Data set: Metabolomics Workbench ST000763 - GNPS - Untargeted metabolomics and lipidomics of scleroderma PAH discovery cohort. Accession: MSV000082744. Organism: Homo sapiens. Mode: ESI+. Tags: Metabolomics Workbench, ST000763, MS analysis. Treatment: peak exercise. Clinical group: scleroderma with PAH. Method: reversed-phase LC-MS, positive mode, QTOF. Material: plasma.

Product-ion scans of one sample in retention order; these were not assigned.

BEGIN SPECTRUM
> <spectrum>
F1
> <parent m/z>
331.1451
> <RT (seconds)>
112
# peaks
91.055,5
98.984,5
149.023,7
150.027,5
176.990,4
205.101,10
219.111,5
220.125,75
223.150,5
235.148,100
237.164,3
313.136,11
314.148,10
331.148,21
END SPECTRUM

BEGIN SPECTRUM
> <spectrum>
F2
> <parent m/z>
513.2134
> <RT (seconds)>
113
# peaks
184.074,3
186.078,2
457.152,100
495.359,3
513.215,42
END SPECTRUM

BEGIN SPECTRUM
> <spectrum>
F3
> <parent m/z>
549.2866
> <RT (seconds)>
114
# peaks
59.063,6
104.108,2
119.086,6
120.089,2
184.073,5
185.075,2
263.130,1
264.136,1
398.208,2
437.195,9
490.244,5
531.354,2
532.277,28
549.290,100
END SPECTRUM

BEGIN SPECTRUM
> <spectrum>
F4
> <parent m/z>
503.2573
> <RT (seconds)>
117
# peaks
83.051,3
88.114,3
133.067,3
171.115,7
175.016,3
227.047,5
257.056,2
283.105,5
313.121,35
369.183,6
447.191,47
467.380,4
486.286,3
503.255,100
END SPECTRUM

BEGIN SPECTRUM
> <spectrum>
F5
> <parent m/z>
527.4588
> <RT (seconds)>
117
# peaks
89.061,16
133.086,35
134.089,10
177.112,15
178.116,6
221.139,4
239.148,3
283.176,4
284.180,3
327.202,79
328.205,100
454.121,4
510.185,10
510.407,35
END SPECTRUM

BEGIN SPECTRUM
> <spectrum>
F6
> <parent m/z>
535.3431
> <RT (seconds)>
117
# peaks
104.110,2
244.991,2
277.211,2
378.090,2
433.148,5
434.153,21
475.294,2
476.267,16
476.295,4
479.221,4
517.376,2
518.250,4
518.392,2
535.345,100
END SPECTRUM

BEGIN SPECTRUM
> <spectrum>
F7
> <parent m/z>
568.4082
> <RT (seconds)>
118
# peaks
104.107,3
184.073,10
492.344,6
510.355,100
568.408,18
END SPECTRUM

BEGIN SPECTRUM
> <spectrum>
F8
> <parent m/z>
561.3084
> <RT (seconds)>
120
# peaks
59.063,10
244.996,1
281.173,4
499.318,1
501.277,1
517.114,1
532.383,1
543.414,1
544.384,1
544.423,1
544.460,1
561.308,100
END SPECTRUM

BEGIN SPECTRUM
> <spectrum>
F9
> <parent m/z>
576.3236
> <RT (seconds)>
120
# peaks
88.114,39
119.086,15
133.065,3
235.147,1
263.127,6
307.118,2
397.200,7
411.181,3
531.273,38
574.490,1
576.324,100
END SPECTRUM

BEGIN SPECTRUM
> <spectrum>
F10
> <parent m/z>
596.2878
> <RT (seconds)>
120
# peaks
88.113,28
405.370,3
406.382,2
436.354,5
450.379,2
525.471,2
536.233,2
543.468,2
560.475,6
561.483,8
578.481,12
579.159,2
579.474,3
596.291,100
END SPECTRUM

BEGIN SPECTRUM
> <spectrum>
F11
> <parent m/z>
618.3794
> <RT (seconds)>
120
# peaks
88.114,64
119.085,1
531.271,6
616.410,1
618.376,100
END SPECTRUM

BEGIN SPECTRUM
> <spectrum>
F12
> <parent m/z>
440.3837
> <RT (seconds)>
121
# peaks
89.061,6
133.087,11
134.089,6
135.090,4
177.117,3
178.117,3
239.150,24
240.151,36
241.154,37
320.195,4
387.328,6
405.338,9
423.356,43
440.385,100
END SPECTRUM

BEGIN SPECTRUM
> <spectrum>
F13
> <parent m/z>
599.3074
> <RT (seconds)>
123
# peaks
69.046,8
111.091,2
119.086,13
133.064,3
219.173,15
263.128,5
307.117,2
397.201,8
411.178,4
470.225,6
531.273,54
564.343,3
582.245,3
599.305,100
END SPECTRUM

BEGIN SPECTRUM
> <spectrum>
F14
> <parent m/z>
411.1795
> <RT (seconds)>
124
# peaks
89.063,7
105.066,6
133.064,73
133.086,11
177.110,5
243.147,8
277.117,7
296.189,24
304.698,20
310.162,14
327.085,5
351.223,5
402.813,6
411.182,100
END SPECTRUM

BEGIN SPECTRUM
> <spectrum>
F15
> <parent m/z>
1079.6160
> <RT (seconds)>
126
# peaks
119.086,7
133.065,2
263.127,3
307.117,4
397.201,10
398.204,6
411.179,6
412.181,4
531.272,100
532.276,100
548.300,45
549.303,45
590.330,2
591.335,2
END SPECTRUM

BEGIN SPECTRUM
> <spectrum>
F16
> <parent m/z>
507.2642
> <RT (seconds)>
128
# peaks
147.020,7
148.022,2
321.028,20
322.032,19
336.180,4
377.091,31
378.095,69
433.156,16
434.157,64
489.215,2
490.220,100
END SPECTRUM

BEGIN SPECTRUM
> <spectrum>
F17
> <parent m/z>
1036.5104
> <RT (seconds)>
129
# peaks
119.085,3
397.201,6
411.179,3
531.274,100
548.299,52
1036.510,45
END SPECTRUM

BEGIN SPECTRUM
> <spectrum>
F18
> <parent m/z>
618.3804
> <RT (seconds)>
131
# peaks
88.113,87
531.274,5
558.442,6
618.379,100
END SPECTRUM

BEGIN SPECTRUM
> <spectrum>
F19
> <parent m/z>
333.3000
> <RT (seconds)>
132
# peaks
59.066,9
89.059,63
91.060,11
93.064,15
98.987,15
151.095,100
193.125,16
208.073,6
251.170,6
284.222,39
284.263,20
284.287,20
292.254,20
316.163,41
END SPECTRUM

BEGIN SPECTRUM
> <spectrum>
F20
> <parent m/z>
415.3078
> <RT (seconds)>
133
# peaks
119.086,5
295.195,100
313.204,3
355.217,18
355.253,5
END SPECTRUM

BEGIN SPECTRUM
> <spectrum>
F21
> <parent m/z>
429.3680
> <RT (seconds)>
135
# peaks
59.063,37
85.027,4
88.113,4
102.131,6
103.128,5
326.331,5
369.127,3
370.117,5
370.305,3
376.331,3
377.713,3
383.342,6
412.177,8
429.374,100
END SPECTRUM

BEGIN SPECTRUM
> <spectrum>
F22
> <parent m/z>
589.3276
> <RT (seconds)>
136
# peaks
59.063,12
281.248,1
311.257,1
488.282,1
531.273,2
546.346,1
547.350,1
572.430,1
572.507,1
587.469,1
589.327,100
END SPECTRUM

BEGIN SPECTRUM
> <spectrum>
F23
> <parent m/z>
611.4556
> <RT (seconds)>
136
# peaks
184.073,7
279.232,2
280.234,2
295.197,5
404.363,2
506.363,7
524.371,100
551.435,5
558.463,5
576.469,14
594.477,13
END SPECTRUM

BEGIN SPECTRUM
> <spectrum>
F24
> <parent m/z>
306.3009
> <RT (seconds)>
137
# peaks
57.073,3
71.089,5
88.111,4
89.060,39
107.071,100
219.146,3
219.174,4
289.276,66
306.303,29
END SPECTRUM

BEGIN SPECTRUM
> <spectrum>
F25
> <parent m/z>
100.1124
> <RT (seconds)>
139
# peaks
55.056,100
83.087,49
100.115,64
END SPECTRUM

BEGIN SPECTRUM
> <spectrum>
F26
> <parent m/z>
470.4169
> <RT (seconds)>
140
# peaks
83.087,5
88.114,8
100.113,55
327.233,7
371.310,5
406.371,6
407.386,19
417.367,28
422.790,4
435.376,30
435.403,9
453.349,7
453.392,5
470.420,100
END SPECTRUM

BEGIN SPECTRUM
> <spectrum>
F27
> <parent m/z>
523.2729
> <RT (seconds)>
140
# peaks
59.064,10
235.147,2
279.242,2
327.208,2
331.134,3
345.278,4
393.306,2
403.209,42
463.223,3
469.397,2
469.430,3
487.404,3
505.422,15
523.273,100
END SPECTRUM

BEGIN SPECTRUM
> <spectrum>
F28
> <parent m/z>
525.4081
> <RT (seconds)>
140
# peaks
86.097,4
104.108,26
105.111,7
125.000,7
166.063,2
184.073,100
185.076,37
258.110,3
341.307,2
342.309,9
448.290,4
507.364,76
523.699,5
END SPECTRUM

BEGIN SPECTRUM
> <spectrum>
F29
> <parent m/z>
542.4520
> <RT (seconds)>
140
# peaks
89.061,2
133.084,5
134.089,3
177.112,3
179.118,1
222.143,1
327.201,7
328.206,14
329.207,14
471.422,2
489.430,2
507.438,2
525.429,8
542.452,100
END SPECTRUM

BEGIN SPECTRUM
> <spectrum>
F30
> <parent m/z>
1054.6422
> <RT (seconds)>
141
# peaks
506.363,3
524.371,100
546.351,2
1054.630,16
END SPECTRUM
